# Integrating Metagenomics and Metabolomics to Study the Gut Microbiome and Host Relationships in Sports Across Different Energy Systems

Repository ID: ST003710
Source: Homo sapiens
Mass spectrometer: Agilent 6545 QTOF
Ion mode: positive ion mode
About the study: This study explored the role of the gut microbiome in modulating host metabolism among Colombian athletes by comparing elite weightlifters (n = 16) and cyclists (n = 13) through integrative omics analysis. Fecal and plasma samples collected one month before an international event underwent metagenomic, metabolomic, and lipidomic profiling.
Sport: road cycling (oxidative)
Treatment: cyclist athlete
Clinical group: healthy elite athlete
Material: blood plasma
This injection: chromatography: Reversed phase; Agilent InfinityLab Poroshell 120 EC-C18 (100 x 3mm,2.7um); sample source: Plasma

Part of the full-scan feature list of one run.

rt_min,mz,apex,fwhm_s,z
12.92,623.291,4.6e3,5,-
12.92,606.286,3.3e3,5,1
12.92,240.100,2.2e3,6,-
12.92,613.261,2.1e3,4,-
12.92,662.253,1.9e3,5,-
12.92,869.374,1.7e3,4,-
12.92,628.294,1.5e3,5,-
12.92,616.267,1.4e3,5,-
12.92,608.325,1.3e3,4,-
12.92,707.539,1.2e3,11,-
12.94,506.361,4.8e3,5,1
12.94,626.298,4.6e3,5,-
12.94,487.281,3.9e3,4,-
12.94,566.341,2.2e3,4,-
12.94,368.425,1.9e3,4,-
12.94,228.269,1.3e3,54,-
12.95,407.338,3.6e3,5,-
12.95,531.258,3.5e3,7,-
12.95,259.170,2.9e3,8,-
12.95,445.294,1.7e3,5,-
12.95,263.237,1.4e3,31,-
12.97,429.320,6.4e3,7,1
12.97,424.364,5.2e3,7,-
12.97,184.099,2.5e3,7,-
12.97,547.232,2.5e3,5,-
12.97,167.994,2.4e3,4,-
12.97,591.429,2.3e3,8,-
12.97,395.242,2.0e3,5,-
12.97,135.080,1.3e3,8,-
13.00,96.938,1.3e3,43,-
13.02,661.454,2.2e3,7,1
13.02,336.327,1.2e3,12,-
13.04,119.087,2.4e3,14,-
13.04,705.480,1.3e3,8,-
13.05,232.170,4.3e3,5,-
13.05,311.166,2.0e3,4,-
13.05,463.342,1.8e3,12,-
13.07,617.426,2.6e3,7,1
13.07,105.070,2.0e3,34,-
13.07,346.010,1.5e3,73,-
13.07,111.117,1.4e3,9,-
13.07,230.248,1.2e3,20,-
13.07,112.099,1.2e3,18,-
13.09,468.390,5.6e3,6,1
13.09,575.284,5.2e3,7,1
13.09,339.346,3.3e3,39,-
13.09,133.086,2.5e3,12,-
13.09,381.205,1.9e3,4,-
13.09,591.259,1.7e3,4,-
13.09,860.498,1.6e3,41,1
13.09,451.363,1.4e3,6,-
13.09,75.955,1.2e3,14,-
13.09,132.102,1.2e3,12,-
13.10,473.346,3.7e3,8,1
13.10,573.400,3.5e3,11,1
13.10,880.477,3.2e3,15,1
13.10,494.310,1.5e3,4,-
13.10,883.497,1.5e3,28,-
13.10,416.365,1.3e3,7,-
13.12,904.479,3.6e3,23,1
13.12,191.144,2.3e3,5,-
13.12,884.498,2.0e3,36,1
13.12,406.331,1.9e3,15,-
13.12,177.112,1.6e3,26,-
13.12,505.349,1.5e3,11,-
13.12,121.072,1.5e3,40,-
13.12,419.316,1.3e3,37,-
13.14,504.306,6.1e3,4,-
13.14,279.233,4.8e3,6,-
13.14,464.314,3.3e3,4,1
13.14,483.369,2.9e3,5,-
13.14,538.245,2.6e3,5,1
13.14,341.287,2.2e3,8,-
13.14,762.558,2.0e3,11,-
13.14,804.608,1.7e3,9,-
13.14,121.101,1.5e3,22,-
13.14,504.341,1.3e3,5,-
13.14,249.185,1.2e3,6,-
13.15,304.228,3.6e3,4,-
13.15,287.199,2.7e3,4,-
13.15,291.232,2.5e3,16,-
13.15,165.091,2.1e3,9,-
13.15,247.206,1.9e3,14,-
13.15,135.117,1.6e3,31,-
13.15,908.508,1.6e3,35,-
13.15,886.511,1.4e3,18,-
13.15,133.101,1.2e3,14,-
13.17,512.417,5.9e3,6,1
13.17,780.593,4.2e3,11,-
13.17,485.350,3.9e3,10,1
13.17,529.376,3.4e3,15,1
13.17,517.371,2.3e3,3,-
13.17,93.956,2.1e3,30,-
13.17,655.427,1.6e3,4,-
13.17,323.278,1.6e3,6,-
13.17,447.347,1.6e3,22,-
13.17,778.538,1.2e3,30,-
13.19,441.321,3.7e3,7,-
13.19,796.585,2.2e3,13,-
13.19,820.591,1.5e3,7,-
13.19,271.154,1.4e3,8,-
13.19,349.275,1.3e3,5,-
13.19,807.633,1.2e3,10,-
13.20,397.295,2.7e3,10,-
13.20,414.322,2.5e3,10,-
13.20,756.593,2.3e3,8,-
13.20,891.354,2.1e3,8,-
13.20,315.181,1.3e3,13,-
13.22,550.830,8.0e3,4,2
13.22,623.292,6.9e3,7,1
13.22,869.374,5.9e3,6,1
13.22,258.110,4.4e3,5,-
13.22,535.357,4.2e3,4,2
13.22,606.287,3.9e3,7,1
13.22,608.325,3.4e3,5,-
13.22,566.340,3.3e3,7,1
13.22,592.348,2.5e3,7,1
13.22,825.502,2.2e3,4,-
13.22,561.818,1.4e3,4,-
13.22,683.439,1.4e3,6,-
13.22,281.663,1.3e3,4,-
13.22,528.407,1.2e3,6,-
13.24,1085.692,7.5e3,4,1
13.24,580.291,6.7e3,6,1
13.24,125.000,6.1e3,5,-
13.24,812.513,6.0e3,5,2
13.24,550.388,5.2e3,5,1
13.24,808.032,4.6e3,4,1
13.24,543.345,4.4e3,4,2
13.24,314.030,4.1e3,6,-
13.24,1091.700,3.2e3,6,1
13.24,842.987,2.2e3,4,2
13.24,1073.746,2.0e3,4,-
13.24,316.026,1.5e3,5,-
13.24,942.113,1.4e3,5,-
13.24,932.114,1.3e3,4,-
13.24,823.502,1.2e3,4,-
13.25,487.280,7.5e3,8,1
13.25,556.442,5.5e3,7,1
13.25,619.295,4.6e3,6,1
13.25,641.451,3.4e3,5,1
13.25,943.617,2.0e3,5,2
13.25,503.254,1.7e3,5,-
13.25,551.389,1.5e3,10,-
13.25,117.935,1.3e3,18,-
13.25,166.063,1.3e3,5,-
13.25,926.634,1.3e3,4,2
13.25,841.489,1.2e3,6,-
13.25,844.489,1.2e3,4,-
13.27,796.527,3.7e3,21,2
13.27,616.268,2.5e3,6,-
13.27,613.261,2.1e3,8,-
13.27,732.605,2.0e3,27,-
13.27,833.352,1.6e3,10,-
13.27,681.429,1.6e3,10,2
13.27,618.264,1.5e3,7,-
13.27,726.222,1.3e3,6,-
13.27,679.928,1.2e3,7,-
13.28,820.527,4.7e3,49,-
13.28,662.252,2.5e3,9,1
13.28,71.929,1.3e3,22,-
13.28,798.603,1.2e3,27,-
13.30,680.428,1.7e3,11,-
13.30,797.588,1.6e3,17,-
13.30,769.557,1.5e3,13,-
13.30,585.376,1.3e3,116,-
13.32,644.494,4.1e3,11,1
13.32,600.470,4.1e3,15,-
13.32,747.609,1.7e3,16,-
13.32,689.558,1.4e3,85,-
13.33,305.247,3.2e3,4,-
13.33,463.304,2.5e3,4,-
13.33,78.997,1.3e3,11,-
13.33,822.635,1.2e3,39,-
13.35,281.051,3.5e3,5,-
13.35,352.339,1.5e3,32,-
13.35,864.500,1.3e3,10,-
13.37,486.379,3.1e3,4,-
13.37,383.204,2.2e3,23,-
13.38,688.523,3.8e3,6,1
13.38,71.086,1.5e3,9,-
13.38,461.324,1.4e3,11,-
13.40,285.242,3.0e3,4,-
13.40,282.280,3.0e3,5,-
13.40,820.603,2.1e3,7,-
13.40,825.563,1.4e3,22,-
13.40,325.236,1.2e3,4,-
13.40,441.355,1.2e3,11,-
13.42,376.319,3.1e3,4,-
13.42,886.516,1.4e3,13,1
13.43,776.573,2.7e3,7,1
13.43,431.352,1.5e3,4,-
13.43,744.638,1.4e3,12,-
13.45,468.442,4.8e3,6,-
13.45,302.020,3.0e3,48,-
13.45,768.553,3.0e3,8,-
13.45,125.000,1.6e3,10,-
13.47,212.237,1.4e3,13,-
13.47,277.217,1.4e3,7,-
13.48,219.174,3.7e3,4,-
